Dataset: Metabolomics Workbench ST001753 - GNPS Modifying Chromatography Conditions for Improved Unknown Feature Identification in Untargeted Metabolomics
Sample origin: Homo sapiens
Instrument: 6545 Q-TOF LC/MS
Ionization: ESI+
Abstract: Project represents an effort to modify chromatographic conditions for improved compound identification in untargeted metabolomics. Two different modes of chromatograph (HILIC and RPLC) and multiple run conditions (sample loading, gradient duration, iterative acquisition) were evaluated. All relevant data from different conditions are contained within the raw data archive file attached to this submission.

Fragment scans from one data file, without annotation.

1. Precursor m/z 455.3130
m/e	Relative intensity
455.3128	9999
425.1775	450
395.1097	215
330.1741	338
320.7960	376
319.8052	202
315.1528	1202
271.1337	214
182.9120	541
171.0063	241
170.9288	358
100.1109	311
90.9770	647
81.0144	195

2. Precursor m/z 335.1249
m/e	Relative intensity
335.1234	9999
317.0917	1280
275.2782	1571
274.9890	1643
271.2075	4287
271.0674	1200
270.8812	868
255.8678	3418
204.9838	4531
89.0567	3427
88.9781	3174
71.0835	4394
62.9816	3715
46.0648	4704

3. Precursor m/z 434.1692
m/e	Relative intensity
385.1150	580
385.0310	221
370.8058	248
311.8396	277
238.0786	1997
237.0783	9999
207.0294	211
163.0603	2137
149.0230	438
147.0645	228
83.0872	316
73.0453	304

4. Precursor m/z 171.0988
m/e	Relative intensity
97.9408	9999
96.9376	2900
55.0168	2053
46.0661	1909

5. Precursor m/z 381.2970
m/e	Relative intensity
381.2982	9999
349.2280	4336
331.3370	1008
307.8042	1155
306.7633	3991
168.0043	2132
143.1180	304
101.0634	4152
90.9733	4155
67.0773	301
67.0528	3635
64.9776	7973
55.0536	1482

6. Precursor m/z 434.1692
m/e	Relative intensity
281.0447	384
256.9071	201
238.0802	1125
237.0782	9999
195.1611	220
164.0589	550
163.0585	1622
157.0821	320
59.0318	285
47.0711	275

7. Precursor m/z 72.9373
m/e	Relative intensity
72.9372	9999
58.0644	1124
56.0503	1512
55.9347	4050
45.0568	127
45.0338	1144
44.0490	1306
44.0136	1081
41.0388	1237

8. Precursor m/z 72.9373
m/e	Relative intensity
72.9368	9999
70.0656	1517
58.0421	1001
57.0563	695
55.9342	2805
55.8121	318
45.0529	1204
45.0334	1546
44.0500	6240
44.0126	878
43.0536	361
42.0334	1055
41.0388	1611

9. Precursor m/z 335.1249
m/e	Relative intensity
335.1227	9999
333.2952	363
303.2316	983
302.3434	382
279.0608	976
258.9932	1361
247.1680	911
228.9039	1262
202.9528	1512
178.0893	606
134.8985	763
95.0884	1466
64.9770	3188
43.0163	514

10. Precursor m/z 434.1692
m/e	Relative intensity
385.1117	406
355.0629	480
325.8304	481
238.0801	1915
237.0777	9999
237.0129	327
168.0328	382
164.0578	283
163.0598	1726
119.0824	322
85.1005	225
73.0459	248
71.0855	251
46.0640	359

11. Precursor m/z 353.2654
m/e	Relative intensity
353.2621	9999
335.1836	1152
285.9380	1737
271.9792	3536
264.2390	1552
213.9275	1491
213.0923	1972
212.2350	2075
90.9733	5140
83.0850	2475
75.0627	1284
75.0455	6695
64.9770	6146
57.0683	1253

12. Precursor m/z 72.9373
m/e	Relative intensity
72.9369	9999
56.0067	170
55.9347	4440
45.0560	773
45.0348	1584
44.0502	3928
43.0186	891
42.1162	273

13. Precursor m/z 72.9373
m/e	Relative intensity
72.9363	4521
55.9346	9999
45.3556	240
45.0535	1362
45.0338	2379
44.3591	216
44.0488	1694

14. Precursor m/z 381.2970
m/e	Relative intensity
322.1714	1067
291.1341	325
291.0832	5768
289.2463	5172
281.1700	1381
269.1273	1073
210.1824	2267
181.0771	1316
145.0990	3118
71.0843	4323
60.0818	9999
59.0485	6226

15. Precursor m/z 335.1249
m/e	Relative intensity
335.1255	9999
330.0209	126
277.1745	684
275.0927	212
259.0397	121
258.9810	1963
198.9718	476
133.1431	60
133.1207	140
133.0863	1969
131.0488	280
90.9765	832
81.0708	765

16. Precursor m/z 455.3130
m/e	Relative intensity
455.3130	9999
427.0929	303
413.1417	211
408.7805	1378
391.1965	154
364.7803	310
329.1699	874
320.7889	556
315.1428	156
289.7862	864
274.7876	172
273.7956	678
196.0303	432
129.0507	162

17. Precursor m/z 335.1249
m/e	Relative intensity
335.1245	9999
317.2038	1204
290.1515	231
289.0054	785
259.3086	192
258.9900	1814
228.9549	72
228.9103	1503
197.0731	339
181.9113	965
90.9760	835
88.9747	1781

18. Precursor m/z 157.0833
m/e	Relative intensity
129.0698	230
111.9645	1511
96.9350	970
94.9435	4973
92.9637	726
83.9302	3139
83.0467	1064
79.9427	691
67.9511	310
67.9328	1957
55.0539	1658
52.9478	9999

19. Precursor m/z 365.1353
m/e	Relative intensity
365.1355	9999
333.2715	1120
307.2652	714
305.1383	1650
291.1534	347
289.8934	958
240.2254	644
212.9797	962
209.0796	849
203.0525	1190
193.0286	606
183.0757	501
91.9806	678
64.9758	372

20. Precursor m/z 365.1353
m/e	Relative intensity
365.1334	9999
363.0734	274
319.2388	334
311.1536	180
308.1514	743
307.2682	734
262.2156	200
237.1414	679
228.8922	489
211.1478	1426
161.1286	1001
90.9754	554
74.0967	627
69.0347	909

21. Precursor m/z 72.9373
m/e	Relative intensity
72.9375	9589
55.9345	9999
55.0547	355
45.0517	1493
45.0335	3017
44.0495	1545
43.0379	1337
42.9999	642
41.1470	223

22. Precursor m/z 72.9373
m/e	Relative intensity
72.9375	9999
55.9343	8207
45.0630	347
45.0340	4333
45.0157	3103
44.1973	443
44.0495	1510
43.0177	4502
41.0389	3562

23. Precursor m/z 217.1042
m/e	Relative intensity
217.1047	2159
184.8622	3630
175.1116	3254
171.8528	2135
157.0891	1243
156.8674	2629
140.9235	4658
140.8721	5331
139.8639	3269
127.8647	2614
83.0477	2597
80.9473	3725
55.9343	9999
55.0538	4126

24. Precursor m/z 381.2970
m/e	Relative intensity
381.2921	9999
379.0822	304
349.3521	76
349.3116	1032
346.1462	1533
339.1871	505
317.0612	1460
277.1377	354
253.7877	1385
152.0948	76
152.0475	1701
90.9735	1671
81.0702	373

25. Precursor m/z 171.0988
m/e	Relative intensity
137.9650	1185
129.9786	602
129.9550	4657
98.9355	9999
97.9339	9301
96.9555	817
96.9349	6737
93.9741	6681
93.9632	6517
79.9527	5801
72.9372	5600
72.0463	4663
55.0170	3029
53.9465	797

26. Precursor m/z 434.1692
m/e	Relative intensity
385.1141	330
366.2897	230
366.1908	280
281.0510	231
238.0790	1116
237.0782	9999
163.0598	1108
140.0464	287
135.0195	208
57.0707	225
46.0655	296

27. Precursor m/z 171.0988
m/e	Relative intensity
144.0768	1078
139.0664	5576
127.1068	319
127.0697	9999
98.9392	4899
93.9738	4130
84.9593	2922
68.9640	9931

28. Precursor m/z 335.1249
m/e	Relative intensity
335.1229	9999
317.0504	832
279.0648	1294
266.9834	529
231.0873	2196
203.0990	472
198.9541	1008
188.9752	1068
167.0319	748
164.8721	1262
90.9752	1771
89.0589	472
73.0644	1943
57.0682	597

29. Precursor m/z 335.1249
m/e	Relative intensity
335.1234	9999
271.0981	3071
258.9913	1835
247.2030	2944
240.8678	1986
235.7643	1361
234.1411	1847
229.9109	2416
222.8629	2438
219.1716	3081
205.0827	3257
198.9142	2776
188.1122	828
108.0421	1196

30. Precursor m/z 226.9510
m/e	Relative intensity
167.0203	2888
151.0688	537
139.0256	412
137.0030	312
91.9779	589
90.9761	9999
83.0834	1255
73.0406	1496
55.0535	1410

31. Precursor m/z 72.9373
m/e	Relative intensity
72.9366	5200
58.0247	1140
57.0582	878
56.8073	329
55.9347	9999
45.0538	872
45.0338	1435
44.0489	1078
43.0184	1996
42.0355	1310
41.0387	1675
41.0256	875

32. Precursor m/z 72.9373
m/e	Relative intensity
72.9364	9999
57.0565	1609
56.0534	409
55.9346	4353
45.0526	615
45.0324	3816
44.0495	9501
43.0189	2436
42.0341	1561

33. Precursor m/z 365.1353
m/e	Relative intensity
365.1345	9999
333.2058	481
333.0496	1078
322.3472	674
302.9208	371
297.1485	1133
244.8949	594
243.0988	726
209.0747	474
205.1560	656
203.0481	1527
185.0394	1611
105.0315	1143
64.9763	520

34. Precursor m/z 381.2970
m/e	Relative intensity
381.2979	9999
351.2525	1903
336.1978	3542
312.9127	4621
309.2212	2258
261.9016	5331
255.2091	1783
251.0906	6469
244.8495	4672
219.1368	3691
171.0632	4253
135.0047	2927
133.0794	3654
73.0396	9081

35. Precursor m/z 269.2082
m/e	Relative intensity
269.2050	9999
266.9845	607
251.2059	632
236.9178	2529
232.8012	817
163.8825	2910
111.1174	305
93.0004	316
92.9783	2517
83.0488	1462
73.0401	9525
64.9780	8593
49.9441	1213

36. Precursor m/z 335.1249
m/e	Relative intensity
335.1228	9999
305.2089	2651
303.2290	1393
289.1292	6513
258.9896	176
187.0103	394
165.0865	1074
154.9869	1445
140.8691	2435

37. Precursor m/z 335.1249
m/e	Relative intensity
335.1240	9999
317.2044	830
307.2033	1351
303.2148	627
303.1207	893
302.9015	850
255.0051	1074
214.9140	791
196.8783	669
151.1094	996
134.0966	945
91.1054	601
90.9753	1382
80.9463	2173

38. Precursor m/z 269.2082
m/e	Relative intensity
237.1451	3850
209.0940	899
189.0097	757
183.1025	247
183.0772	2125
181.0820	6713
161.1293	452
141.1362	476
141.0900	9286
123.0412	1396
111.1137	3645
64.9786	9896
57.0685	9999
44.0516	1172

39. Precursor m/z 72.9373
m/e	Relative intensity
72.9376	9999
57.0532	1222
56.1212	319
55.9345	7782
45.0336	6796
44.0499	4079
43.3207	366
43.0476	158
43.0187	3122

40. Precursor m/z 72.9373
m/e	Relative intensity
72.9372	9999
58.0625	1981
55.9344	4975
46.0654	1028
45.2276	847
45.0449	1311
45.0342	3232
44.0125	1351
43.0336	1885
43.0176	1189
42.0329	878
41.0390	2766

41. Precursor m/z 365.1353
m/e	Relative intensity
365.1342	9999
333.2311	710
333.0481	307
313.9232	156
293.2224	240
293.0574	241
291.7594	458
286.9033	179
273.1087	1371
240.2346	590
203.0502	1722
190.1313	554
187.1160	252
64.9749	276

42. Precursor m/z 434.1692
m/e	Relative intensity
343.2677	223
238.0779	1625
237.0777	9999
220.9310	249
207.0706	268
164.0633	861
163.0604	1589
122.0540	276
86.0939	201
71.0855	215
64.9774	335

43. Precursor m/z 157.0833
m/e	Relative intensity
96.9639	406
96.9361	5917
94.9436	3488
84.9594	915
83.9304	4152
82.0722	433
79.9452	626
68.9336	2126
61.9720	2778
58.0653	3586
52.9482	9999
50.9522	1306
49.9454	2357

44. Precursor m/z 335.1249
m/e	Relative intensity
335.1236	9999
289.1361	875
288.8379	52
242.2428	427
228.9135	1344
226.8879	1024
199.0013	956
153.0138	702
64.9775	570

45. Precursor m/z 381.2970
m/e	Relative intensity
381.2945	9999
337.2499	1238
335.2477	415
320.0563	214
302.8969	290
180.0467	1191
177.0845	352
170.9916	325
161.1308	746
97.1028	244
90.9783	518
73.0368	421
61.0404	706
55.0537	1153

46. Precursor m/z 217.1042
m/e	Relative intensity
217.1033	9999
199.0751	865
167.8576	785
156.8669	5219
153.0042	2575
152.9839	1163
127.8671	890
112.9141	908
111.0413	1971
107.0612	933
90.9743	4184
84.9581	1176
56.9642	1136
55.9346	1711

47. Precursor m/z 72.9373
m/e	Relative intensity
72.9375	8500
58.0656	1489
55.9347	9999
45.0540	3938
45.0334	1143
44.9972	2531
44.0481	594
42.0327	545
41.0384	2558

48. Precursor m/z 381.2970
m/e	Relative intensity
381.2919	9999
363.2392	246
338.1849	1212
321.8162	1313
305.1330	788
295.1910	341
292.2151	399
225.1953	2453
193.0512	337
151.0348	936
146.9859	2419
109.0270	404
105.0331	3257
74.0971	781

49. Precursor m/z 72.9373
m/e	Relative intensity
72.9371	9135
56.9654	951
55.9346	9721
45.0526	2252
45.0344	9999
44.0489	3442
43.7190	227
41.0377	907

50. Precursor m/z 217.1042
m/e	Relative intensity
217.1026	9999
184.8633	627
156.8661	4448
140.8684	581
114.9892	1200
109.0450	903
108.9681	1048
95.0835	648
94.0668	687
85.0371	3637
84.0418	782
80.9477	6181
68.9348	3147
55.9345	3593

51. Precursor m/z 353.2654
m/e	Relative intensity
353.2631	9999
309.2809	3982
308.2607	2296
307.0838	1866
280.1976	4487
221.1138	2228
217.8859	2473
171.9253	1446
132.9596	1506
90.0894	1191
80.9487	5610
72.0813	6918
64.9777	4580
40.9624	7089

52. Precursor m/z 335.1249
m/e	Relative intensity
335.1226	9999
317.1976	646
303.1366	1282
289.0036	481
277.1401	1533
231.8741	538
228.1769	138
228.1401	207
228.1093	1479
225.8952	721
219.1693	247
45.0342	2475

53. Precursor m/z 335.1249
m/e	Relative intensity
335.1244	9999
315.1302	2107
249.2505	1211
221.1145	287
181.0829	2106
179.1004	233
154.9867	1025
120.9589	772
85.1018	2934

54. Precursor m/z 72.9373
m/e	Relative intensity
72.9374	9999
55.9346	7856
55.0530	313
46.0785	219
46.0642	2008
45.0345	6806
45.0132	836
44.0497	2394
43.0180	757
42.0349	443
41.0390	2087

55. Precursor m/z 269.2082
m/e	Relative intensity
269.2070	9999
254.1060	4599
237.1491	1732
236.1169	1853
209.1146	6010
179.0625	3105
168.1341	1753
163.8691	2209
141.9475	821
127.0836	1180
88.9745	2318
73.0392	2389
64.9771	2995
61.0390	5927

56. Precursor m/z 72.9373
m/e	Relative intensity
72.9372	9999
57.0574	1178
56.0482	187
55.9341	6464
46.0639	931
45.0531	2110
45.0337	1719
44.0498	4108
44.0126	890
43.0172	593
42.0335	2020
41.0383	1138

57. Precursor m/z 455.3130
m/e	Relative intensity
455.3129	9999
444.2255	478
436.7840	486
410.7935	1427
340.8847	309
319.9338	171
319.7946	363
318.7910	240
315.1633	302
238.9068	533
226.9869	315
100.1119	1235
88.9783	921
64.9782	599

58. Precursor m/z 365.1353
m/e	Relative intensity
365.1356	9999
307.2685	495
305.8063	176
296.9720	702
290.7915	319
263.1236	284
262.2096	1714
252.9323	991
243.0934	543
229.9615	1544
214.1392	637
203.0508	1209
193.1193	1477
57.0700	1538

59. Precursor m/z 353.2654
m/e	Relative intensity
309.2099	8011
308.2645	7036
307.8694	2834
264.1083	4006
246.8758	5713
235.0562	6509
227.0756	4643
184.9605	4396
171.1482	6160
149.1266	3279
90.9765	9999
90.0923	6805
80.9472	2560
75.0440	9878

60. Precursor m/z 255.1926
m/e	Relative intensity
240.0907	4870
213.0932	271
213.0528	4570
151.9025	1971
137.0941	7665
113.9367	4724
105.0679	9999
